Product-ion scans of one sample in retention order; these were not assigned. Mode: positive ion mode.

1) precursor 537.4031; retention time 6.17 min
mz,rel. int. (%)
133.102,5
242.113,6
344.145,4
370.195,4
387.049,3
520.385,3
537.397,100

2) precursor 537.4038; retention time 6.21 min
mz,rel. int. (%)
142.969,5
225.097,4
260.160,5
276.158,3
294.283,4
369.215,3
537.396,100

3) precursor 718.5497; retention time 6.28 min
mz,rel. int. (%)
97.090,7
109.102,9
121.098,6
164.009,8
239.238,7
247.248,7
265.259,12
271.193,6
282.277,12
308.315,8
339.292,7
419.268,7
498.734,5
576.491,5
577.517,100
578.524,22
579.545,5

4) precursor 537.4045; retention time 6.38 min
mz,rel. int. (%)
91.003,100
227.090,88
272.168,100
355.060,96
501.340,96
534.303,80
535.624,52

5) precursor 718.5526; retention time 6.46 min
mz,rel. int. (%)
79.062,7
99.116,5
113.132,7
153.118,8
163.152,6
173.042,4
239.238,17
265.248,7
280.250,7
282.270,5
308.290,15
313.268,8
339.298,11
341.276,7
395.976,7
398.084,7
576.503,5
577.517,100
578.517,32
579.525,6
692.892,5

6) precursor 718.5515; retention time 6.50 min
mz,rel. int. (%)
70.074,9
85.066,8
135.116,6
141.131,8
239.237,20
265.253,27
275.999,6
308.306,8
309.306,5
313.289,6
314.280,6
315.287,6
321.291,5
366.781,7
549.526,4
575.509,9
576.479,6
577.516,100
577.873,4
578.505,26
579.512,4
580.524,5
586.386,5

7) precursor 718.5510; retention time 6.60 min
mz,rel. int. (%)
95.085,8
97.103,5
121.098,7
123.112,5
137.132,12
149.135,5
209.190,9
237.219,5
239.235,12
247.242,5
265.258,6
280.262,10
281.266,5
282.273,9
286.172,6
308.297,15
311.238,6
321.280,6
340.278,6
386.184,6
499.046,6
537.388,4
539.977,6
575.507,13
576.529,5
577.521,100
578.525,32
676.278,4

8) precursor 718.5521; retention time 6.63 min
mz,rel. int. (%)
81.070,15
85.095,6
95.084,6
97.090,6
98.104,6
107.081,7
109.102,8
135.116,12
153.119,8
155.152,8
239.235,14
240.242,7
265.252,12
266.260,16
282.279,12
283.280,8
303.283,7
308.287,7
313.252,8
339.294,7
340.301,6
386.308,9
407.989,6
575.497,13
576.493,14
577.519,100
578.519,49
579.525,22

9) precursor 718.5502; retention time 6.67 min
mz,rel. int. (%)
83.079,6
85.101,4
107.087,4
109.104,6
110.109,5
163.152,4
198.058,4
205.198,4
226.946,4
239.234,19
247.237,4
248.240,4
265.245,8
282.296,7
300.934,4
314.281,6
385.282,4
407.139,6
419.239,7
447.916,4
480.330,4
575.498,19
576.497,4
577.520,100
578.518,32
579.534,7
625.319,6
675.253,4

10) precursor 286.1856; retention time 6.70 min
mz,rel. int. (%)
146.057,9
147.069,11
156.087,10
160.041,8
161.050,7
172.080,15
174.053,22
175.062,79
176.065,14
177.090,8
186.054,100
187.061,7
188.071,23
189.076,8
200.077,7
201.074,6
213.079,7
214.085,10

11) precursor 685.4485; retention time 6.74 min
mz,rel. int. (%)
169.074,81
284.266,100
362.023,97
439.190,61
609.391,100
664.451,81
683.329,74

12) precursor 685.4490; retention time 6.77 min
mz,rel. int. (%)
271.170,100
497.281,88
552.293,76
671.352,92

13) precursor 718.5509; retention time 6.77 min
mz,rel. int. (%)
81.069,8
83.090,7
85.101,8
95.084,6
107.087,9
109.095,10
165.161,7
180.173,8
181.159,6
191.176,6
200.135,6
237.218,7
239.230,9
247.268,10
264.214,7
265.241,13
282.278,11
283.267,6
309.295,5
339.289,5
408.168,5
495.279,5
515.191,7
575.498,42
576.509,14
577.517,100
578.521,56
579.532,9

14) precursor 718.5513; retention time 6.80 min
mz,rel. int. (%)
93.069,4
97.102,9
109.102,7
121.104,4
135.121,7
142.020,4
149.138,4
151.145,6
165.164,5
181.159,4
239.239,5
240.202,3
265.254,4
308.302,7
311.248,8
312.283,3
313.279,3
339.282,4
383.919,6
454.291,4
532.624,6
551.379,5
574.347,3
575.500,34
576.497,6
577.516,100
578.522,27
579.521,6

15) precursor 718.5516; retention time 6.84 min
mz,rel. int. (%)
81.071,10
83.084,6
95.090,6
121.097,8
123.116,5
149.122,8
150.136,9
152.157,5
166.169,9
184.095,6
198.048,6
239.237,10
247.242,10
282.269,5
308.293,5
311.258,5
313.286,8
320.296,5
339.281,7
340.287,9
465.401,5
547.300,6
575.499,22
576.504,11
577.514,100
578.517,34
579.526,6
580.825,5

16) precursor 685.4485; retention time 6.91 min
mz,rel. int. (%)
205.070,56
239.235,32
315.049,35
315.208,35
358.286,50
372.073,39
440.193,42
441.209,79
465.210,35
496.272,100
545.454,31
553.312,39
597.224,40
598.907,44

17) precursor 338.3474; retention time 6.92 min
mz,rel. int. (%)
97.102,13
102.092,6
109.102,7
117.112,5
163.152,4
214.085,6
240.232,5
256.259,100
257.267,20
324.371,4

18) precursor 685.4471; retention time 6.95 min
mz,rel. int. (%)
221.137,9
251.091,8
271.108,9
297.286,7
302.175,8
311.137,6
311.283,6
333.074,10
334.075,7
351.073,12
352.077,6
381.053,6
399.069,13
401.073,8
441.201,10
496.260,9
563.314,8
565.252,6
627.171,6
643.290,100
644.294,32
644.900,6
645.311,12
663.254,13
667.192,10
669.216,11
681.450,7
683.235,13

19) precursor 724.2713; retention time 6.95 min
mz,rel. int. (%)
241.196,3
333.035,6
335.034,3
359.044,7
361.056,3
369.068,3
381.068,5
399.073,7
401.079,5
415.108,4
416.098,3
433.109,3
435.122,3
494.161,5
549.204,6
579.519,3
627.168,5
667.200,16
668.198,3
669.196,12
683.232,100
684.237,39
685.229,39
685.439,17
686.237,8
686.428,7
721.360,4
722.340,3

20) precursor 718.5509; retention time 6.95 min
mz,rel. int. (%)
85.101,11
95.085,13
98.104,8
107.088,16
109.102,10
111.081,9
140.987,9
164.008,11
165.169,21
179.064,8
187.101,10
239.238,29
247.247,10
249.044,8
265.248,23
271.139,8
282.281,10
308.284,10
339.297,19
377.974,10
561.258,10
575.497,78
576.511,27
577.515,100
578.529,27
579.510,15
580.522,15
613.598,13

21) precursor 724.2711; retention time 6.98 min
mz,rel. int. (%)
241.191,4
279.110,7
333.031,6
340.230,3
359.037,6
399.083,3
400.071,4
413.724,4
415.111,4
417.112,3
451.118,4
533.052,4
549.216,5
576.887,4
667.206,18
668.201,9
669.187,4
683.230,100
684.231,32
685.228,38
685.442,6
686.232,10
686.434,6
687.213,4
700.160,4
701.746,3
721.350,8
722.359,6

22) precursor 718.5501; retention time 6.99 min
mz,rel. int. (%)
95.083,7
96.927,8
111.081,8
137.042,5
151.138,5
206.030,6
213.153,6
219.216,12
221.231,8
237.218,7
239.232,17
247.237,6
265.252,25
282.272,10
287.186,6
293.211,7
308.298,9
339.291,6
340.289,8
347.237,6
379.201,6
575.501,36
576.508,21
577.520,100
578.512,22
579.515,13
669.291,6
707.464,6

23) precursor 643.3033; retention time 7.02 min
mz,rel. int. (%)
155.072,84
186.064,82
214.131,52
251.170,57
260.169,48
299.134,64
304.194,68
311.304,100
312.182,61
345.161,48
352.147,57
481.349,66
510.183,45

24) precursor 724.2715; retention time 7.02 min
mz,rel. int. (%)
177.013,2
199.144,2
223.054,3
279.118,4
335.032,3
353.104,2
359.042,5
361.036,2
367.063,6
401.071,2
403.102,3
415.106,9
417.102,4
433.100,2
493.143,2
627.168,4
628.173,3
629.184,2
667.202,15
668.199,5
669.207,7
670.196,3
683.229,100
684.234,26
685.227,48
685.432,5
686.227,11
721.358,3

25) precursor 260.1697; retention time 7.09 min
mz,rel. int. (%)
119.066,5
146.061,6
147.069,32
159.070,4
162.056,10
163.055,6
175.064,76
176.070,10
186.053,10
188.073,14
189.075,7
201.084,6
258.148,11
260.166,100

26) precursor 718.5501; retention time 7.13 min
mz,rel. int. (%)
94.075,9
95.085,9
97.097,7
112.085,8
123.120,12
137.132,7
237.227,13
239.237,7
260.150,9
265.257,26
266.251,7
280.270,14
281.266,11
283.272,7
311.263,7
312.240,7
313.282,10
339.280,13
340.279,7
385.234,7
413.377,8
451.283,8
575.509,26
576.512,27
577.380,8
577.524,100
578.524,40
579.529,12

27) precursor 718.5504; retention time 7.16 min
mz,rel. int. (%)
67.056,8
83.085,8
95.085,6
107.088,7
109.102,6
121.108,11
135.116,8
153.124,7
163.144,5
211.148,6
237.219,9
238.211,6
239.235,5
243.951,6
245.217,6
265.247,8
266.260,10
282.279,7
284.148,8
284.256,8
311.260,8
313.280,10
339.291,5
575.499,27
576.516,9
577.519,100
578.518,32
579.519,6

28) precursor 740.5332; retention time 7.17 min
mz,rel. int. (%)
120.972,22
164.010,100
165.014,6
229.141,8
271.927,6
332.190,6
413.194,5
415.218,6
434.210,6
441.285,13
459.267,6
529.351,7
575.493,5
577.497,6
578.521,15
597.488,15
598.504,4
599.505,29
617.519,12
697.348,5
698.459,5

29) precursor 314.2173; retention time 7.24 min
mz,rel. int. (%)
146.064,45
174.049,51
175.062,100
176.060,28
177.058,11
184.073,19
184.883,17
186.052,56
188.067,62
211.083,32
230.115,14
296.340,16
312.317,31

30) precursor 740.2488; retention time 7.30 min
mz,rel. int. (%)
99.014,7
120.968,9
162.948,7
164.006,25
193.049,7
193.120,7
223.050,8
266.249,7
279.117,7
326.982,10
349.306,8
353.129,9
361.029,8
365.040,28
375.046,10
416.052,7
431.068,11
433.084,29
449.097,43
451.081,11
454.984,8
493.026,8
566.857,12
599.483,13
699.207,100
700.218,31
701.199,27
737.495,10

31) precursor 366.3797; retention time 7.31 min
mz,rel. int. (%)
75.068,11
284.292,100
285.297,33
286.300,12
306.209,11

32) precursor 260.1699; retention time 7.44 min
mz,rel. int. (%)
104.050,3
116.060,4
131.073,3
133.051,4
146.063,9
147.066,14
159.068,4
160.074,3
162.056,6
172.072,5
174.060,4
175.064,37
176.067,19
177.075,6
186.068,5
187.055,2
188.071,23
202.089,3
214.077,2
243.097,2
258.146,4
260.167,100

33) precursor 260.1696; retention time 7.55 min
mz,rel. int. (%)
130.068,3
146.063,6
147.070,12
162.056,3
174.060,2
175.063,33
176.065,5
186.063,8
187.063,3
188.073,3
189.081,2
203.169,2
214.096,2
244.132,2
258.149,5
260.167,100

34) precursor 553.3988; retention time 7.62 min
mz,rel. int. (%)
258.150,13
267.001,8
286.178,20
287.999,7
298.344,8
313.184,100
314.186,20
315.245,10
317.251,10
409.293,7
479.454,9
487.133,7
550.635,21
551.628,19
553.398,11

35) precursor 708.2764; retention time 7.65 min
mz,rel. int. (%)
223.051,3
279.123,4
299.025,11
301.017,4
315.056,5
317.038,6
333.054,9
383.081,12
385.079,5
401.087,3
404.998,3
415.111,7
417.109,4
433.119,7
461.070,3
463.058,3
611.178,3
651.210,15
652.205,4
653.203,5
667.242,100
667.751,5
668.247,34
668.744,6
669.238,44
670.240,7
671.230,4
685.246,5

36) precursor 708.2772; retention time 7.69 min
mz,rel. int. (%)
265.099,6
272.918,4
299.025,5
315.056,8
317.038,3
318.046,5
333.066,10
337.732,3
383.084,12
385.078,5
399.128,7
415.120,8
433.136,6
435.106,3
461.078,3
463.051,3
595.138,9
611.220,4
651.210,19
652.209,10
653.222,6
667.246,100
668.249,29
668.752,3
669.242,46
670.242,17
685.264,3
686.267,4

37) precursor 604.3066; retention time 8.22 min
mz,rel. int. (%)
153.010,9
195.066,5
215.011,6
223.057,9
224.984,10
281.172,25
289.906,5
317.081,8
329.071,18
331.079,7
361.118,8
371.143,6
401.249,7
415.195,6
437.140,6
464.171,8
465.216,7
477.164,8
479.209,4
494.207,6
495.157,10
495.795,6
563.274,100
564.282,35
565.278,52
566.279,4
567.091,7

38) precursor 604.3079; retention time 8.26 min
mz,rel. int. (%)
153.010,7
251.133,4
265.130,5
281.161,23
283.142,5
289.104,5
329.081,20
340.233,4
351.016,5
369.206,4
408.688,6
413.184,4
453.305,4
477.160,6
478.158,5
479.159,6
492.197,6
547.278,5
562.668,4
563.272,100
564.273,19
565.266,45
566.271,6
581.279,4
583.263,4
601.468,3
602.490,4

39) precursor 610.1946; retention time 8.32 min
mz,rel. int. (%)
149.042,21
167.057,11
207.031,9
221.085,36
225.051,6
239.098,23
267.003,14
267.994,11
281.049,28
285.020,22
286.012,8
299.064,17
300.066,9
300.374,7
326.951,11
344.991,12
355.072,100
356.072,15
373.069,12
400.993,14
415.032,10
419.000,18
419.992,10
498.211,6
565.276,7
566.302,6
567.258,11
576.265,6

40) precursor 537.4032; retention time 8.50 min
mz,rel. int. (%)
89.008,42
184.885,54
185.041,56
200.867,58
345.104,85
369.203,100
371.178,42

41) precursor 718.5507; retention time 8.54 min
mz,rel. int. (%)
79.057,4
85.101,6
97.103,4
109.102,5
133.094,4
151.146,7
163.153,3
168.123,4
175.027,4
181.194,5
239.235,14
247.248,4
265.249,7
282.278,6
308.293,5
311.272,4
313.273,5
339.289,5
480.303,3
570.538,6
575.505,16
576.507,8
577.517,100
577.754,5
578.524,30
579.528,11
580.600,4
612.305,4

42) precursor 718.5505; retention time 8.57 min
mz,rel. int. (%)
105.046,4
111.115,4
125.100,4
135.116,6
137.131,8
144.076,5
149.131,4
191.176,4
198.157,5
239.237,12
240.232,6
247.243,4
265.246,7
280.283,4
282.272,17
283.278,4
308.301,5
309.294,4
313.277,15
339.287,15
341.301,4
537.653,4
574.334,4
575.500,7
576.510,8
577.515,100
578.520,43
579.523,18

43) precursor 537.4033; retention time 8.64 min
mz,rel. int. (%)
187.117,73
399.191,77
413.620,100

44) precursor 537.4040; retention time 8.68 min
mz,rel. int. (%)
348.973,100
369.214,83

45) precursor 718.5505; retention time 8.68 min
mz,rel. int. (%)
82.077,4
83.090,4
85.101,4
95.076,5
97.102,5
107.087,4
111.081,6
121.102,9
124.019,5
133.028,4
221.222,3
239.238,7
240.252,4
247.247,4
265.262,6
266.249,3
282.283,8
308.290,4
313.265,8
314.281,4
339.286,11
352.782,3
575.497,7
576.497,9
577.515,100
578.519,37
579.514,10
689.475,6

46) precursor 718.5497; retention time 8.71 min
mz,rel. int. (%)
95.084,12
96.088,5
97.096,6
135.113,4
137.124,6
142.026,6
149.131,4
237.219,8
239.236,13
265.256,18
266.250,4
281.266,4
282.282,15
298.915,7
308.284,15
311.306,5
313.277,7
321.315,4
339.289,9
340.295,9
464.113,4
575.509,10
577.118,5
577.516,100
578.521,35
579.518,13
590.315,5
683.149,5

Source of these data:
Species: Pseudomonas aeruginosa
Instrument: microTOF LC
Preparation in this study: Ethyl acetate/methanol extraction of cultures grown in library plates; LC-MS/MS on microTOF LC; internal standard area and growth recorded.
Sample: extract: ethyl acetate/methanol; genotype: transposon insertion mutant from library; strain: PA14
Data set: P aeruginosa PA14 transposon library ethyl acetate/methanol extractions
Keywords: proteomics
